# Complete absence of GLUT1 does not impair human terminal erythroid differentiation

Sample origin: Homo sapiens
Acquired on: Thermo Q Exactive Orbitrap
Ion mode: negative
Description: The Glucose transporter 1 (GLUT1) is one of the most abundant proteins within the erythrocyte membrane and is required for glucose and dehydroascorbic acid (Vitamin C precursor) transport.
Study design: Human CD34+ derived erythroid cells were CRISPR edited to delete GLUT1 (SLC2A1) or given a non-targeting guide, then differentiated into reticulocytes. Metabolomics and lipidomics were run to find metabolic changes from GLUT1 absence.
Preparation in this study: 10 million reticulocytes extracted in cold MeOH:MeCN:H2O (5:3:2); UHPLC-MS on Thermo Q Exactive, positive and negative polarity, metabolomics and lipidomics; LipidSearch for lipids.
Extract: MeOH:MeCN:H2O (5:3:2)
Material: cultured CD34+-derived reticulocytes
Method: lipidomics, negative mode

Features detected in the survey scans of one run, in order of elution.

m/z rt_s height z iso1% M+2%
171.077 60 1.9e4 - - -
1177.177 60 1.8e4 - - -
291.160 61 9.8e4 1 17 74
182.856 61 7.9e4 - - -
292.650 61 5.3e4 2 61 -
179.856 61 4.8e4 - - -
457.182 61 4.5e4 - - -
184.858 61 3.5e4 - - -
218.094 61 3.3e4 - - -
302.534 61 2.3e4 - - -
270.146 61 2.2e4 - - -
178.977 61 2.0e4 - - -
146.081 61 2.0e4 - - -
199.108 61 1.8e4 - - -
183.113 61 9.1e4 - - -
180.855 61 5.4e4 - - -
132.899 61 3.9e4 - - -
197.129 61 3.7e4 - - -
214.846 61 3.1e4 - - -
257.151 61 2.4e4 - - -
169.061 61 2.3e4 - - -
200.903 61 1.8e4 - - -
353.032 61 1.7e4 - - -
284.162 61 1.6e4 - - -
157.050 61 1.5e4 - - -
237.071 62 2.2e4 - - -
193.854 62 2.2e4 - - -
219.113 62 1.9e4 - - -
157.061 62 1.7e4 - - -
628.056 62 1.6e4 - - -
138.066 62 1.6e4 - - -
239.095 62 5.5e4 - - -
137.891 62 3.9e4 - - -
278.981 62 3.1e4 - - -
168.835 62 2.6e4 - - -
211.170 62 1.9e4 - - -
225.111 62 1.6e4 - - -
196.097 62 1.6e4 - - -
305.069 62 3.5e4 - - -
154.868 62 2.5e4 - - -
272.089 62 2.3e4 - - -
475.190 62 1.9e4 - - -
497.172 62 1.5e4 - - -
163.839 63 1.1e5 - - -
237.081 63 6.2e4 - - -
240.051 63 5.7e4 - - -
320.098 63 4.3e4 - - -
188.128 63 2.1e4 - - -
205.065 63 2.0e4 - - -
144.865 63 2.0e4 - - -
237.075 63 1.9e4 - - -
344.032 63 1.9e4 - - -
157.862 63 1.9e4 - - -
303.055 63 1.7e4 - - -
174.933 63 1.6e4 - - -
198.856 63 1.6e4 - - -
358.018 63 1.6e4 - - -
141.021 63 1.5e4 - - -
345.651 63 1.3e4 - - -
195.077 63 1.2e4 - - -
606.074 63 1.4e5 1 23 -
320.062 63 1.3e5 1 15 -
295.050 63 1.3e5 - - -
155.864 63 1.2e5 - - -
211.075 63 1.0e5 - - -
662.102 63 5.3e4 - - -
342.044 63 4.6e4 - - -
167.833 63 3.7e4 - - -
218.103 63 3.5e4 - - -
401.097 63 2.5e4 - - -
190.859 63 2.4e4 - - -
254.089 63 2.4e4 - - -
378.134 63 2.0e4 - - -
357.050 63 2.0e4 - - -
347.040 63 2.0e4 - - -
313.021 63 1.8e4 - - -
226.119 63 1.5e4 - - -
201.149 63 1.3e4 - - -
165.836 64 9.9e4 - - -
322.069 64 8.9e4 - - -
354.061 64 8.8e4 - - -
237.079 64 5.8e4 - - -
328.059 64 4.4e4 - - -
170.832 64 3.8e4 - - -
540.054 64 3.8e4 - - -
565.048 64 3.5e4 - - -
196.854 64 3.4e4 - - -
236.079 64 3.3e4 - - -
242.051 64 3.2e4 - - -
209.118 64 3.1e4 - - -
364.118 64 3.1e4 - - -
354.030 64 2.4e4 - - -
335.089 64 2.3e4 - - -
394.129 64 2.2e4 - - -
214.048 64 2.0e4 - - -
338.043 64 1.7e4 - - -
193.065 64 1.6e4 - - -
187.133 64 1.5e4 - - -
271.228 64 1.5e4 - - -
290.088 64 1.3e4 - - -
159.102 64 2.4e4 - - -
172.829 64 2.1e4 - - -
371.066 64 1.7e4 - - -
173.071 64 1.2e4 - - -
225.160 65 1.4e4 - - -
308.162 65 9.7e3 - - -
226.181 65 3.1e4 - - -
286.203 65 2.7e4 - - -
192.856 65 1.4e4 - - -
246.125 65 1.2e4 - - -
164.020 66 3.8e4 - - -
263.129 66 1.5e4 - - -
147.066 66 1.2e4 - - -
176.092 66 1.0e4 - - -
1028.159 66 1.5e4 - - -
240.871 66 1.3e4 - - -
238.156 66 1.2e4 - - -
263.151 66 1.2e4 - - -
221.081 66 1.2e4 - - -
173.092 66 1.0e4 - - -
132.044 66 1.0e4 - - -
526.223 67 1.0e5 1 27 -
177.077 67 1.5e4 - - -
260.141 67 1.2e4 - - -
206.129 67 1.2e4 - - -
1116.214 67 1.2e4 - - -
216.114 67 1.1e4 - - -
235.145 67 1.0e4 - - -
188.092 67 8.6e3 - - -
257.176 67 9.0e3 - - -
167.118 67 8.5e3 - - -
207.138 67 2.0e4 - - -
179.070 67 1.6e4 - - -
241.108 67 1.0e4 - - -
162.019 67 1.0e4 - - -
307.155 68 1.6e4 - - -
301.121 68 1.6e4 - - -
168.988 68 1.2e4 - - -
167.107 68 1.1e4 - - -
247.120 68 9.9e3 - - -
362.970 68 8.1e4 - - -
296.978 68 1.8e4 - - -
224.129 68 1.1e4 - - -
447.091 69 2.3e4 - - -
745.139 69 1.2e4 - - -
298.047 69 8.7e3 - - -
489.284 69 1.3e4 - - -
139.075 69 9.4e3 - - -
131.070 70 2.1e4 - - -
197.081 70 1.2e4 - - -
174.001 70 1.1e4 - - -
162.939 70 2.9e4 - - -
227.108 70 2.6e4 - - -
876.147 70 1.3e4 - - -
289.167 70 9.1e3 - - -
257.140 70 9.0e3 - - -
201.035 70 8.8e3 - - -
669.401 71 3.4e4 1 41 -
695.169 71 3.3e4 - - -
327.135 71 1.7e4 - - -
204.026 71 1.6e4 - - -
510.228 71 1.3e4 - - -
159.014 71 1.2e4 - - -
213.113 71 1.1e4 - - -
239.067 71 1.1e4 - - -
238.870 71 1.0e4 - - -
154.061 71 1.0e4 - - -
1227.338 71 1.2e5 1 91 38
267.114 71 6.3e4 - - -
614.173 71 6.0e4 1 34 -
569.172 71 5.9e4 1 36 -
601.165 71 2.0e4 - - -
711.143 71 2.0e4 - - -
238.119 71 9.9e3 - - -
160.934 71 3.6e4 - - -
334.083 71 2.8e4 - - -
333.085 71 2.2e4 - - -
255.100 71 1.9e4 - - -
315.113 71 1.6e4 - - -
134.071 71 8.5e3 - - -
172.105 72 1.4e4 - - -
394.236 72 1.1e4 - - -
241.119 72 1.1e4 - - -
199.097 72 1.7e4 - - -
243.135 72 1.1e4 - - -
128.070 73 1.0e4 - - -
253.144 73 8.4e3 - - -
219.175 73 8.6e4 1 18 -
610.336 73 1.3e4 - - -
894.157 73 1.1e4 - - -
1158.169 73 1.1e4 - - -
271.192 73 7.8e3 - - -
245.118 73 1.1e4 - - -
214.108 73 9.3e3 - - -
291.160 74 1.1e4 - - -
392.965 74 1.0e4 - - -
562.907 74 1.0e4 - - -
174.954 74 1.7e4 - - -
153.091 74 1.5e4 - - -
255.171 74 9.8e3 - - -
